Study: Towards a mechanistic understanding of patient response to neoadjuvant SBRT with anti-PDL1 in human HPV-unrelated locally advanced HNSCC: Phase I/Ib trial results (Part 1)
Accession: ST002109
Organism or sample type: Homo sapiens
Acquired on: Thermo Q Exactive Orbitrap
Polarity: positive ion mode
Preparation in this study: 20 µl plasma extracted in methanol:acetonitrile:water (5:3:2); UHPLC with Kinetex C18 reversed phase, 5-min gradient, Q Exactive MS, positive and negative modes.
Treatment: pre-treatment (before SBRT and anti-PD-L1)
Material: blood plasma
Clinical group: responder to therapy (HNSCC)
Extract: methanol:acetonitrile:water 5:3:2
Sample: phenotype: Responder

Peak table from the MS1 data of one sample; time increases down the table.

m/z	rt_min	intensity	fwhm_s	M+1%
85.040	1.10	5.0e4	57	-
140.082	1.10	4.9e4	48	-
115.964	1.10	4.7e4	41	-
162.007	1.10	4.0e4	37	-
171.076	1.10	3.6e4	23	-
133.050	1.10	3.2e4	32	-
116.002	1.10	2.9e4	10	-
110.020	1.11	2.4e5	57	-
224.063	1.11	1.7e5	68	-
111.021	1.11	1.7e5	37	-
176.013	1.11	1.3e5	39	-
102.536	1.11	1.0e5	31	-
137.987	1.11	9.7e4	39	-
171.034	1.11	9.5e4	36	-
150.014	1.11	6.0e4	42	-
199.029	1.11	5.8e4	35	-
156.991	1.11	5.6e4	28	-
612.162	1.11	3.9e4	54	-
322.077	1.11	3.9e4	9	-
143.082	1.11	3.5e4	13	-
76.077	1.11	3.1e4	11	-
253.216	1.11	3.1e4	7	-
128.082	1.11	3.1e4	30	-
658.224	1.11	3.0e4	5	-
217.106	1.11	2.9e4	8	-
117.074	1.11	2.5e4	12	-
99.513	1.11	6.1e4	42	-
69.071	1.11	2.3e4	9	-
122.097	1.11	2.3e4	5	-
111.541	1.12	3.2e4	10	-
195.102	1.13	3.5e4	21	-
221.117	1.13	3.2e4	12	-
172.170	1.13	2.8e4	13	-
329.106	1.13	8.3e4	7	-
153.998	1.13	5.9e4	28	-
185.128	1.13	3.4e4	7	-
200.092	1.13	3.2e4	20	-
372.067	1.13	2.9e4	5	-
70.030	1.14	4.3e4	13	-
89.507	1.14	3.7e4	20	-
186.981	1.14	3.6e4	32	-
188.092	1.14	3.4e4	15	-
140.034	1.14	3.3e4	44	-
159.102	1.14	2.9e4	10	-
95.061	1.14	2.3e4	5	-
350.084	1.15	2.6e5	8	20
374.164	1.15	5.7e4	10	-
366.058	1.15	5.1e4	8	-
182.058	1.15	3.3e4	2	-
301.141	1.15	3.2e4	11	-
94.547	1.16	3.4e4	11	-
104.031	1.16	3.1e4	7	-
129.055	1.17	2.5e5	9	-
346.133	1.17	1.5e5	8	-
131.049	1.17	4.1e4	19	-
103.087	1.17	3.5e4	9	-
204.967	1.17	2.8e4	2	-
202.107	1.17	2.7e4	2	-
146.029	1.17	2.4e4	3	-
167.055	1.17	2.2e5	59	-
85.077	1.17	2.1e5	38	-
126.103	1.17	5.7e4	41	-
97.065	1.17	2.9e4	6	-
667.176	1.17	2.8e4	6	-
107.086	1.17	2.6e4	9	-
200.201	1.17	2.6e4	6	-
160.060	1.17	2.3e4	4	-
181.026	1.18	2.8e4	4	-
91.055	1.18	2.3e4	3	-
134.060	1.19	2.4e4	3	-
374.098	1.19	3.8e4	8	-
215.164	1.19	3.1e4	5	-
241.179	1.19	2.9e4	4	-
109.522	1.19	2.5e4	4	-
269.247	1.21	2.9e4	5	-
539.146	1.21	2.5e4	8	-
130.008	1.22	1.9e5	43	-
148.018	1.22	1.9e5	43	-
128.951	1.22	1.8e5	39	-
123.041	1.22	1.6e5	43	-
171.993	1.22	1.5e5	35	-
128.019	1.22	1.4e5	44	-
434.169	1.22	1.2e5	36	-
139.988	1.22	7.1e4	33	-
126.972	1.22	6.7e4	49	-
122.020	1.22	5.7e4	42	-
102.014	1.22	4.5e4	42	-
657.226	1.22	4.4e4	34	-
337.075	1.22	4.0e4	31	-
152.036	1.22	3.6e4	37	-
141.983	1.22	3.6e4	37	-
221.117	1.22	2.8e4	7	-
632.190	1.22	2.7e4	2	-
357.066	1.22	2.6e4	5	-
95.050	1.22	2.5e4	7	-
83.038	1.22	2.2e4	2	-
182.985	1.23	2.7e5	48	-
143.040	1.23	2.6e5	43	-
199.988	1.23	2.5e5	32	-
113.964	1.23	2.3e5	49	-
